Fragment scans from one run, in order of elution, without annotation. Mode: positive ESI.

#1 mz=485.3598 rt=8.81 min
158.9531 4
216.9184 6
217.0792 5
226.9409 4
483.3512 5
485.3571 100

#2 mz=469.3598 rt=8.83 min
121.1020 5
124.9408 7
171.0028 10
178.0917 5
189.0163 45
200.9560 24
329.1676 30
330.1747 14
469.3599 100

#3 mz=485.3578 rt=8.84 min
105.0712 5
158.9655 7
177.1635 5
184.8815 5
216.9209 9
255.2683 5
483.3863 7
485.3560 100

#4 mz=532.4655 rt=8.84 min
104.9644 5
105.0031 20
158.9610 13
164.0805 6
178.0870 5
184.8962 6
191.1396 4
200.9539 31
206.1277 4
226.9502 16
250.2398 5
258.1325 4
467.3799 5
474.3952 7
489.2394 5
498.3702 6
530.3972 7
530.4670 7
532.4647 100

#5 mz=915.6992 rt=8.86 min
226.9501 4
329.1713 11
469.3259 100
470.3303 29
471.3217 5

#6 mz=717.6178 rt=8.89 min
95.0898 15
109.0999 17
133.1035 13
147.1136 17
149.1374 20
161.1351 46
175.1508 17
179.1460 10
184.0737 39
200.9542 11
202.1608 14
203.1774 13
215.1859 24
221.2305 11
226.9520 13
229.1919 10
233.2175 11
242.9388 12
243.2111 13
244.9771 12
257.2313 13
259.2384 10
264.2637 16
287.2728 12
310.9286 23
349.2576 10
369.3512 100
370.3502 26

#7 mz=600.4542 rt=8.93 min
158.9563 4
200.9518 13
226.9491 6
532.4686 100
533.3795 4
533.4710 44
534.4655 5

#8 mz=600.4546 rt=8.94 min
158.9594 11
190.9109 4
200.9518 26
226.9518 13
532.3909 14
532.4641 100
533.4733 31
534.4666 6

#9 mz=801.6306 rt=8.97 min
123.1204 2
158.9644 5
184.0747 10
200.9531 4
226.9509 16
341.2078 26
342.2084 6
343.2213 2
358.2024 3
369.2015 2
369.2426 5
369.3607 2
373.2314 7
401.2625 10
402.2686 3
433.2930 45
434.2974 9
435.2956 4
532.4639 2
798.5992 2
799.6074 2
801.6339 100

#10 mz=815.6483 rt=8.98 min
158.9664 6
184.0733 48
185.0788 5
200.9510 22
226.9556 9
265.1770 5
270.9798 6
318.1807 10
319.1813 15
336.9290 7
369.2127 6
369.2455 8
387.2610 6
404.9041 6
429.2933 10
444.2960 5
445.2764 8
447.3078 44
448.3044 13
449.3146 6
633.5292 10
686.5062 8
686.5395 12
687.5252 21
688.5264 7
813.5101 4
813.6517 9
815.6553 100

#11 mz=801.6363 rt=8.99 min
135.0053 2
158.9619 7
184.0729 15
185.0799 3
200.9473 5
226.9509 14
326.8887 3
341.2067 18
342.1752 2
342.2100 9
369.2415 6
369.3546 3
370.2409 3
373.2387 11
401.2624 9
402.2603 2
430.9218 2
433.1646 2
433.2907 46
434.2874 8
435.3065 3
801.6359 100

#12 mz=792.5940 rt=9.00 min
158.9636 9
184.0371 5
184.0727 42
185.0763 4
200.9572 7
216.9224 10
226.9514 20
236.2378 4
270.9713 3
319.2238 4
341.2063 3
352.8867 3
369.3426 9
373.2148 3
388.8466 3
404.1446 3
406.1716 6
424.1787 3
430.9127 3
532.4487 4
533.4542 3
703.4824 3
735.5341 4
788.6218 4
789.5991 4
789.6292 4
790.5840 5
792.5967 100

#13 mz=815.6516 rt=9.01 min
158.9664 6
184.0749 42
200.9514 21
226.9516 12
270.9635 5
318.1789 17
319.1851 17
320.1949 5
336.9182 9
352.9135 5
369.1905 5
369.2333 7
385.2499 5
404.9269 5
429.2973 5
445.2981 7
446.2962 6
447.3065 48
448.3109 17
633.5250 5
686.5300 14
687.4630 6
687.5312 21
688.5297 8
812.6507 7
813.5749 6
813.6550 13
815.6469 100

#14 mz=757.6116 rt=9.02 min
146.9848 5
158.9635 4
184.0270 6
184.0743 44
200.9479 6
216.9249 21
226.9119 5
226.9473 18
352.7828 6
369.2388 7
371.2516 100
372.2580 37
386.2481 5
387.2579 8
388.2042 4
389.2643 51
390.2718 8
580.5625 6
739.5878 15
739.6390 12
740.4886 4
740.5759 9
754.5038 5
754.5769 7
755.5319 9
755.6025 8
757.6048 95

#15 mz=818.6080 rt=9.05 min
146.9831 2
158.9638 7
184.0743 23
200.9500 5
226.9524 15
265.1809 6
318.1796 10
319.1883 17
320.1863 3
369.2321 5
382.1321 4
387.2324 3
429.2913 4
447.2254 5
447.2972 26
448.3095 10
546.5050 3
633.4991 3
634.5485 2
686.5162 5
687.5340 15
688.5330 10
815.4584 3
815.5223 5
815.6509 51
816.5442 5
816.6473 34
818.6151 100

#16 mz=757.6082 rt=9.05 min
146.9785 4
158.9580 5
184.0742 47
184.9763 4
216.9211 14
226.9155 4
226.9541 25
278.2830 5
291.1191 4
352.8970 6
371.2541 97
372.2581 29
387.2581 10
389.2588 33
390.2301 6
390.2720 14
404.9181 5
420.8858 6
546.4638 4
546.4994 5
549.5159 5
573.4418 4
578.5522 4
739.5766 9
740.6015 13
754.5792 5
755.5866 6
757.6078 100

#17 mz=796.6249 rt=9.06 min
146.9835 7
175.1492 13
184.0712 46
200.9481 10
216.9175 11
219.2117 9
224.2331 16
225.2293 12
226.9543 21
236.2382 100
237.2358 20
254.2514 19
255.2503 11
264.2587 9
320.8675 12
341.2043 21
369.3503 35
433.2894 20
598.5610 16
599.5647 18
616.5595 9
617.5660 12
735.5261 8
792.5706 14
792.6334 9
793.5474 16
793.5988 21
794.6045 17

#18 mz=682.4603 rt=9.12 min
123.1143 4
135.0030 8
158.9655 9
176.0759 4
206.8939 4
216.9261 12
226.9478 16
251.1692 4
294.2106 4
299.0580 4
300.1490 4
342.8623 5
352.1909 4
377.2694 6
486.9879 5
546.4862 100
547.4907 32
548.4706 13
559.4246 5
679.4179 6
679.4733 4
680.5298 4

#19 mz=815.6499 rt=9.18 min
158.9676 2
184.0773 7
205.1115 2
226.9514 3
265.1786 8
318.1768 5
319.1871 10
320.1907 3
369.2406 18
387.2081 2
387.2510 8
388.2565 3
429.2969 8
430.2971 3
444.3076 2
445.2947 7
446.3143 4
447.3041 49
448.3090 15
449.2971 3
633.5203 4
685.5128 3
686.5260 11
687.5258 13
688.5385 4
812.6477 3
813.6277 6
815.6497 100

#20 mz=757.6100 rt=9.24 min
184.0743 6
371.2542 100
372.2588 34
373.2627 4
389.2666 27
739.5961 19
740.6020 14
755.5784 5
757.6086 94

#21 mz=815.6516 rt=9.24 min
147.0431 4
184.0745 5
200.9505 2
226.9423 3
265.1761 3
318.1720 4
319.1861 14
369.1841 2
369.2404 16
387.2548 6
429.3016 7
430.2857 3
445.2961 6
446.3072 5
447.3072 49
448.3103 10
633.5248 3
686.5208 9
687.5273 13
688.5336 6
755.6122 2
797.6331 4
812.6744 2
813.6057 6
813.6524 8
815.6534 100

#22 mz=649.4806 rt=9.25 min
147.0390 3
158.9683 2
164.9198 3
185.0612 3
200.0779 3
200.9514 2
204.1109 16
222.1268 2
226.9459 3
243.1003 2
244.1061 2
257.1197 4
285.1118 2
285.1523 2
356.2352 1
454.3500 2
468.3586 24
469.3155 2
469.3634 7
470.3530 2
634.5057 1
645.5079 1
646.5070 6
647.3724 3
647.4231 3
647.4863 4
647.5202 4
649.4772 100

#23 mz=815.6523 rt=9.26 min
200.9556 4
226.9504 4
265.1722 3
318.1859 3
319.1867 9
369.2399 12
370.2389 4
384.2475 3
387.2515 13
388.2554 4
429.2565 2
429.2928 8
430.3011 3
445.3034 2
446.3208 3
447.3092 45
448.3118 16
633.5309 3
686.5245 7
687.5259 11
688.5382 5
797.6493 3
798.6312 2
812.5845 3
813.5311 2
813.6001 4
813.6467 4
815.6514 100

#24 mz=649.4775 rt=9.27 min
105.0601 3
158.9698 4
174.0768 3
186.1475 3
204.0851 3
204.1137 27
205.1129 3
222.1210 2
226.9285 3
226.9603 3
242.9448 2
243.0949 5
294.9128 4
294.9456 3
332.2233 4
377.2552 3
380.9482 2
468.1409 3
468.3250 13
468.3582 29
469.3662 9
470.3513 2
618.4748 2
634.4803 3
634.5211 4
646.4811 7
647.5238 10
649.4820 100

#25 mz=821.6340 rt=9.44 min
158.9602 9
161.1321 9
162.1378 4
184.0726 7
200.9438 7
210.1873 13
215.1861 5
216.8954 5
216.9141 9
226.9493 14
282.1468 4
287.2754 5
319.1922 5
369.3529 10
370.2346 4
446.9060 6
447.3070 5
448.3126 5
449.2826 5
743.5731 4
757.5945 9
817.6113 11
817.6505 14
818.5972 13
818.6782 12
819.6150 5
819.6935 4
821.6241 100

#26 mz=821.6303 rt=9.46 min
158.9639 11
184.0796 13
200.9545 7
210.1883 8
211.1912 6
216.9036 7
216.9235 6
226.9526 19
264.2653 5
369.2582 5
369.3148 7
369.3593 9
370.2523 5
371.2514 5
388.2569 5
405.2306 5
433.2725 5
448.3115 12
687.5587 6
688.5074 6
757.6187 9
817.6132 10
817.6826 8
818.6027 6
818.6561 11
819.5775 7
819.6555 5
821.6326 100

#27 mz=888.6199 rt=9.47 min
158.9687 11
162.0491 5
173.0404 4
174.0117 4
176.9630 5
182.1427 4
200.9464 8
226.9520 17
237.2402 4
278.1612 5
352.9090 7
362.8755 5
362.9370 4
378.9064 6
452.3329 4
466.3043 4
520.3663 6
530.8391 4
745.5676 4
820.4250 5
820.6254 100
821.6209 47
822.4854 5
822.5586 6
822.6313 13
823.4727 4
885.6842 5
886.6605 6

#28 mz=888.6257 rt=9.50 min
158.9619 6
200.9547 8
216.9246 16
218.9217 6
226.8808 5
226.9552 25
260.9510 5
286.8846 5
294.9005 5
336.9313 6
353.2083 7
369.3360 5
378.8897 9
410.8535 17
420.8779 5
438.1900 5
441.2692 6
472.8744 6
661.4432 5
820.4035 7
820.5056 11
820.6327 100
821.6306 41
822.5666 6
822.6138 10
823.6442 11
842.6019 6
886.7053 7

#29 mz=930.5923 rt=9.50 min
158.9650 8
200.9522 8
216.9184 12
226.8989 4
226.9544 35
270.9824 6
336.9238 5
341.2048 6
406.9450 4
420.8856 5
793.5579 4
794.4822 11
794.6118 100
795.4437 4
795.5409 8
795.6135 46
796.6056 8
797.5883 5
926.7382 5
927.7404 7
928.7420 6

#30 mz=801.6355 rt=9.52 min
158.9654 3
165.0858 2
200.9568 7
224.2281 3
225.2364 3
226.9489 20
236.2360 11
237.2449 4
252.2666 3
264.2646 4
270.9867 3
305.1786 3
341.2114 26
342.2132 6
362.9320 3
369.2440 10
369.3535 3
373.2361 5
401.2060 3
401.2616 12
402.2693 3
433.2974 35
434.3005 14
435.3022 4
600.5687 2
742.5956 2
799.6007 2
801.6397 100

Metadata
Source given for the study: animalia
MS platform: maXis
Preparation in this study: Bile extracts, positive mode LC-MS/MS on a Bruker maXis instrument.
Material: bile
Method: positive mode LC-MS/MS, maXis
Dataset: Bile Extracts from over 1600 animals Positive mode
